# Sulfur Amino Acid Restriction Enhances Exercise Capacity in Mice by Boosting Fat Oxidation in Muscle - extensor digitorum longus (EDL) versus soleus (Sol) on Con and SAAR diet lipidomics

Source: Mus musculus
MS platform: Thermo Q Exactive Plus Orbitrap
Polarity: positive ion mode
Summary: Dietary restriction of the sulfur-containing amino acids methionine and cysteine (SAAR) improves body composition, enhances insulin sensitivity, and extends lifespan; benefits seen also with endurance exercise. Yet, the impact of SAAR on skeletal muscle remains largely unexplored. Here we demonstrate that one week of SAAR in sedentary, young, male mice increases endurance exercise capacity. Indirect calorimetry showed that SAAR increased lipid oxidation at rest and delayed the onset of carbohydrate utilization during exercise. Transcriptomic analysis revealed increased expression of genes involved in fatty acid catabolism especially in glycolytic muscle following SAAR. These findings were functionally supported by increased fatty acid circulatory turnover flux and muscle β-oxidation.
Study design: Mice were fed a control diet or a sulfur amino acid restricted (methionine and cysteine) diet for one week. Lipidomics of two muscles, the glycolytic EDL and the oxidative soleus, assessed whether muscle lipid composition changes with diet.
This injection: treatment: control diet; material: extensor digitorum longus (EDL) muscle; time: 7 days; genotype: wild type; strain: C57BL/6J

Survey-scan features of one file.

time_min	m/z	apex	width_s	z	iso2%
17.04	367.320	3.5e5	10	-	-
17.07	946.771	1.0e6	24	1	-
17.07	645.543	7.9e5	10	1	-
17.07	339.289	6.2e5	13	-	-
17.07	763.469	5.3e5	11	1	-
17.07	623.561	4.6e5	8	-	-
17.09	605.551	1.1e6	13	1	-
17.09	676.660	3.5e5	10	-	-
17.11	856.723	1.6e6	8	1	13
17.11	792.671	1.6e6	14	1	13
17.11	843.731	1.5e6	13	1	15
17.11	710.629	8.6e5	10	1	-
17.11	722.665	6.6e5	11	1	-
17.11	614.494	6.4e5	11	-	-
17.11	682.598	5.8e5	7	-	-
17.11	808.581	3.8e5	27	-	-
17.14	501.430	2.1e6	10	1	-
17.14	690.603	1.6e6	10	1	-
17.14	724.645	1.0e6	10	1	-
17.14	668.655	7.6e5	11	1	-
17.14	624.629	5.7e5	13	1	-
17.14	958.807	5.4e5	18	1	-
17.14	445.367	3.4e5	8	-	-
17.14	905.909	3.3e5	74	-	-
17.14	878.706	3.3e5	7	-	-
17.14	738.662	3.2e5	8	-	-
17.16	670.577	1.5e6	10	1	-
17.16	549.560	9.1e5	21	1	-
17.16	566.587	8.2e5	25	1	-
17.16	592.509	5.4e5	18	-	-
17.16	493.296	4.0e5	15	-	-
17.18	655.483	9.9e5	8	1	-
17.21	666.603	2.4e6	14	1	-
17.21	846.694	1.6e6	10	1	-
17.21	926.744	1.0e6	13	1	-
17.21	896.755	4.0e5	22	1	-
17.23	835.506	1.4e6	11	1	-
17.23	600.478	1.3e6	18	1	-
17.23	586.462	1.1e6	11	1	-
17.23	544.493	7.1e5	18	1	-
